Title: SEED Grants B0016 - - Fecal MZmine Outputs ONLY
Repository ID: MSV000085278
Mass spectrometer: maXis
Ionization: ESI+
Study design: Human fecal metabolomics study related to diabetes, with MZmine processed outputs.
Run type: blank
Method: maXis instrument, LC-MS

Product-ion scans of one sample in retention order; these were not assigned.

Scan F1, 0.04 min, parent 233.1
84.1 167
85.0 402
103.0 152
158.9 410
175.0 154
197.0 272
198.9 735
212.9 148
215.0 196
216.9 999
230.9 437
233.1 243

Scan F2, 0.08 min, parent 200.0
85.0 87
121.0 75
125.0 97
133.0 81
139.0 183
141.0 166
151.0 80
157.0 272
159.0 385
174.0 131
175.0 692
177.0 999
193.0 70
195.0 248

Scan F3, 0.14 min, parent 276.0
85.0 27
195.0 27
198.9 78
216.9 167
232.9 27
235.0 999
236.0 113
237.0 58
250.9 22
253.0 282
254.0 20
259.0 33

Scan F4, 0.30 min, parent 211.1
85.0 385
95.1 126
103.0 95
105.0 999
106.0 56
126.0 65
134.0 195
143.0 297
144.0 74
149.1 389
157.0 67
159.0 78
173.0 89
175.0 98

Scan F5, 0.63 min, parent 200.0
97.0 79
107.0 109
125.0 93
133.0 75
139.0 207
141.0 198
157.0 327
159.0 402
175.0 926
176.0 79
177.0 999
193.0 83
195.0 348
200.0 80

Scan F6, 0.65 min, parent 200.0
107.0 140
121.0 82
125.0 76
133.0 72
139.0 146
141.0 223
151.0 70
157.0 353
159.0 243
169.0 66
175.0 999
176.0 86
177.0 996
195.0 352

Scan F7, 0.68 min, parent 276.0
85.0 36
158.9 45
198.9 71
212.9 30
216.9 183
234.0 28
235.0 999
236.0 90
236.9 83
250.9 27
253.0 384
255.0 33
259.0 31
267.0 29

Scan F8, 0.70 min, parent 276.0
85.0 41
158.9 34
176.9 36
198.9 77
212.9 25
216.9 155
234.0 21
235.0 999
236.0 99
237.0 77
253.0 267
254.0 23

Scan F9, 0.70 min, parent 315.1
99.0 35
105.0 433
106.0 30
149.1 999
150.1 104
158.9 44
159.0 21
177.0 28
232.9 35
250.9 23
276.9 32
294.9 82
295.9 26
312.9 55

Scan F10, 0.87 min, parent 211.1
77.0 64
85.0 371
95.0 106
105.0 999
116.0 73
134.0 140
143.0 356
149.1 414
169.0 62
173.0 88
175.0 119
176.0 129
177.0 102
194.9 80

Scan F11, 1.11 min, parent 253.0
158.9 28
175.0 41
198.9 88
215.0 26
216.9 113
230.9 27
231.9 22
235.0 999
236.0 56
237.0 59
239.9 31
248.9 25
253.0 297

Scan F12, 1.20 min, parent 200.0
125.0 85
133.0 111
139.0 114
141.0 212
153.0 69
157.0 226
159.0 247
171.0 63
174.0 71
175.0 999
176.0 62
177.0 961
193.0 64
195.0 241

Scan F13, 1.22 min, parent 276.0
158.9 32
191.0 21
198.9 94
212.9 22
216.9 130
230.9 23
234.0 21
235.0 999
236.0 91
237.0 56
248.9 31
250.9 53
253.0 278
254.0 23

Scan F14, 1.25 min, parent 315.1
105.0 382
106.0 23
149.1 999
150.1 69
158.9 22
213.0 22
214.9 22
232.9 31
250.9 26
294.9 123
312.9 55

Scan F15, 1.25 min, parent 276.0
153.0 23
158.9 35
176.9 30
195.0 37
198.9 132
216.9 154
217.9 22
235.0 999
236.0 94
236.9 68
248.9 22
253.0 238
258.0 28
259.0 21

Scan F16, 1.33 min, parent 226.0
85.0 101
105.0 194
121.0 73
123.0 82
139.0 135
157.0 329
159.0 80
167.0 127
175.0 999
176.0 58
177.0 96
185.0 844
197.0 64
215.0 75

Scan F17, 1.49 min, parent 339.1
105.0 88
163.1 130
234.0 76
252.9 91
259.0 398
269.9 58
277.0 130
290.9 181
299.9 112
308.9 144
312.9 70
320.9 66
337.1 999
339.1 58

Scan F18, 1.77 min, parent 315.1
105.0 372
149.1 999
150.1 144
153.0 27
158.9 32
176.9 32
195.0 21
247.1 25
250.9 30
258.9 24
276.9 30
294.9 75
296.9 20
312.9 79

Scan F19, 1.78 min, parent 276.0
85.0 32
158.9 53
176.9 46
195.0 31
198.9 120
216.9 156
235.0 999
236.0 89
236.9 71
253.0 408
254.0 39
258.0 28
259.0 39
267.0 31

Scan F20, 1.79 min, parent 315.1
99.0 29
105.0 405
106.0 29
135.0 23
149.1 999
150.1 105
158.9 36
177.0 27
276.9 72
294.9 73
296.9 29
312.9 109
314.9 40

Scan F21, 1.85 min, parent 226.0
105.0 108
139.0 180
141.0 55
149.1 61
157.0 331
158.0 53
167.0 126
173.0 54
175.0 999
185.0 936
193.0 61
197.0 81
200.9 114
215.0 65

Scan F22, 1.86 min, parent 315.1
105.0 369
106.0 21
149.1 999
150.1 70
158.9 45
177.0 20
213.0 20
232.9 26
248.9 24
250.9 30
276.9 42
294.9 141
312.9 63

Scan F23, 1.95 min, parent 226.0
95.1 74
105.0 185
121.0 61
123.0 76
139.0 182
149.1 63
157.0 309
167.0 92
175.0 970
185.0 999
197.0 63
200.9 89
203.0 107
215.0 88

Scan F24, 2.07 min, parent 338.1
197.0 237
234.0 235
259.0 909
260.0 231
276.9 211
277.0 227
290.9 395
294.9 999
295.9 217
296.9 183
308.9 317
312.9 335
314.9 191
338.1 867

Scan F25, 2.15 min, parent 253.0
99.0 24
175.0 31
179.0 23
198.9 121
216.9 128
235.0 999
236.0 50
236.9 53
239.9 28
248.9 50
253.0 238

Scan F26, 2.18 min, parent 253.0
175.0 40
176.9 22
198.9 108
199.9 21
216.9 187
230.9 40
235.0 999
236.0 78
237.0 69
252.9 21
253.0 318

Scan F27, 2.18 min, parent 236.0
105.0 323
157.0 389
169.0 294
175.0 331
179.0 230
185.0 518
197.0 331
198.9 999
200.9 245
203.9 248
215.0 271
216.9 956
236.0 979

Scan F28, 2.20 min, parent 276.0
85.0 35
158.9 39
171.0 24
176.9 27
186.9 22
198.9 123
216.9 184
235.0 999
236.0 95
237.0 93
248.9 28
253.0 332
254.0 37
255.0 25

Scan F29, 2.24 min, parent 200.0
85.0 73
105.0 71
107.0 93
121.0 113
123.0 75
139.0 158
141.0 205
157.0 523
159.0 523
175.0 991
176.0 85
177.0 999
193.0 117
195.0 399

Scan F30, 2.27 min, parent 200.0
107.0 92
125.0 68
133.0 50
139.0 192
141.0 149
157.0 334
159.0 459
169.0 68
175.0 999
177.0 912
185.0 48
193.0 109
195.0 423

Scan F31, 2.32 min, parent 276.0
158.9 63
176.9 34
195.0 34
198.9 92
216.9 127
234.0 23
235.0 999
236.0 75
237.0 62
253.0 221
254.0 25
258.0 25

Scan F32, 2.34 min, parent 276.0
85.0 41
158.9 29
176.9 25
198.9 112
216.9 168
235.0 999
236.0 83
237.0 63
253.0 269
254.0 22
255.0 27

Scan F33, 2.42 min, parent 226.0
77.0 49
85.0 70
105.0 211
121.0 68
139.0 180
157.0 391
159.0 89
163.0 51
175.0 952
185.0 999
197.0 99
201.0 144
203.0 71
215.0 159

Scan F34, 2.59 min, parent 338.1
215.0 283
234.0 433
259.0 972
276.9 453
277.0 482
290.9 384
291.9 310
294.9 896
308.9 352
312.9 468
313.9 239
314.9 246
331.2 194
338.1 999

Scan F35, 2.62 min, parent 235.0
85.0 39
105.0 55
176.9 33
197.0 78
198.9 178
215.0 33
216.9 228
235.0 999

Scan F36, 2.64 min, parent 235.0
85.0 45
105.0 71
158.9 67
175.0 34
176.9 34
180.9 29
197.0 27
198.9 70
215.0 88
216.9 199
217.9 42
235.0 999

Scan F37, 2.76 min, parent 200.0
97.0 64
107.0 82
117.0 63
121.0 93
125.0 121
139.0 128
141.0 147
157.0 382
159.0 489
175.0 999
176.0 78
177.0 990
193.0 87
195.0 338

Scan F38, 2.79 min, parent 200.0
105.0 51
107.0 66
121.0 51
122.9 58
125.0 88
139.0 108
141.0 161
157.0 324
159.0 326
175.0 917
176.0 79
177.0 999
193.0 65
195.0 268

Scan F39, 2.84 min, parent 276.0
158.9 39
194.9 24
198.9 87
216.9 152
235.0 999
236.0 79
237.0 58
250.9 26
253.0 237
254.0 28
255.0 21

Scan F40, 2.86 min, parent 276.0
158.9 38
198.9 84
216.9 192
235.0 999
236.0 125
237.0 77
253.0 326
254.0 31
255.0 22

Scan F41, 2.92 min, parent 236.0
105.0 313
175.0 431
185.0 342
197.0 369
198.9 652
215.0 649
216.9 999
236.0 543

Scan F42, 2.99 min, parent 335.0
105.0 315
149.1 504
158.9 269
204.9 298
214.9 252
222.9 269
232.9 513
250.9 995
259.0 999
276.9 246
290.9 239
294.9 704
308.9 243
312.9 689

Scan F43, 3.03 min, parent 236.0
105.0 265
179.0 250
197.0 337
198.9 574
215.0 371
216.9 999
235.9 662

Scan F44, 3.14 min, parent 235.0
105.0 54
158.9 62
175.0 51
179.0 56
194.0 48
194.9 62
198.9 99
216.9 149
235.0 999

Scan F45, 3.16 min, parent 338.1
215.0 291
234.0 179
258.9 155
259.0 601
260.0 172
261.0 230
276.9 182
277.9 159
290.9 137
294.9 999
296.9 137
308.9 197
312.9 409
338.1 806

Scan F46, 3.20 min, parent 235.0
85.0 72
105.0 56
158.9 57
161.0 43
197.0 103
198.9 101
215.0 116
216.9 193
235.0 999

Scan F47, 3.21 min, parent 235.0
85.0 49
105.0 70
140.9 42
153.0 43
158.9 48
175.0 40
176.9 55
194.0 40
197.0 48
198.9 66
212.9 42
216.9 254
235.0 999

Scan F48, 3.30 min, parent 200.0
107.0 55
125.0 61
139.0 140
141.0 81
151.0 70
157.0 284
159.0 299
171.0 57
175.0 928
176.0 48
177.0 999
178.0 62
193.0 51
195.0 305

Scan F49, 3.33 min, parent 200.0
117.0 71
121.0 115
125.0 107
139.0 285
141.0 116
157.0 329
159.0 498
175.0 999
176.0 51
177.0 847
178.0 65
193.0 75
195.0 357
197.0 52

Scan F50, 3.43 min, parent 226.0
85.0 65
99.0 55
105.0 90
139.0 216
141.0 60
157.0 280
159.0 57
167.0 146
175.0 999
185.0 696
197.0 126
200.9 54
203.0 143
215.0 129

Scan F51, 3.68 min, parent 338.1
197.0 200
199.0 177
234.0 293
243.0 250
259.0 999
268.9 186
276.9 282
277.0 200
294.9 747
308.9 239
312.9 254
314.9 202
338.1 813

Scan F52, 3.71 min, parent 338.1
181.1 232
199.0 232
215.0 239
234.0 198
259.0 999
267.9 198
277.0 347
294.9 901
308.9 453
309.9 214
310.9 250
312.9 857
338.1 893

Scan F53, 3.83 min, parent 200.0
107.0 93
121.0 66
139.0 121
141.0 131
157.0 312
159.0 272
174.0 51
175.0 999
176.0 60
177.0 779
193.0 78
195.0 447

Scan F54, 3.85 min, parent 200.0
107.0 85
117.0 53
121.0 60
125.0 59
139.0 167
141.0 114
157.0 132
159.0 203
175.0 734
176.0 86
177.0 999
193.0 71
195.0 312

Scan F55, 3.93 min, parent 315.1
105.0 391
106.0 41
149.1 999
150.1 112
176.9 20
177.0 32
222.9 21
250.9 31

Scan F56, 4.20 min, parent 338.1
179.0 209
232.9 194
254.9 235
259.0 858
276.9 282
294.9 850
308.9 459
312.9 384
338.1 999

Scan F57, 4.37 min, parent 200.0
105.0 82
107.0 202
121.0 55
125.0 71
139.0 227
141.0 181
157.0 299
159.0 259
164.0 52
175.0 679
176.0 84
177.0 999
193.0 112
195.0 359

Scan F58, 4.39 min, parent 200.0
105.0 65
107.0 123
121.0 121
122.9 48
139.0 113
141.0 122
151.0 56
157.0 261
159.0 326
175.0 661
176.0 60
177.0 999
193.0 74
195.0 363

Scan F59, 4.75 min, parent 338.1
199.0 145
215.0 157
249.9 139
259.0 400
276.9 293
277.0 281
294.9 266
308.9 209
312.9 325
336.2 166
338.1 999

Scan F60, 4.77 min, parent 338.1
215.0 218
252.9 256
259.0 451
261.0 197
279.9 256
294.9 530
308.9 177
338.1 999
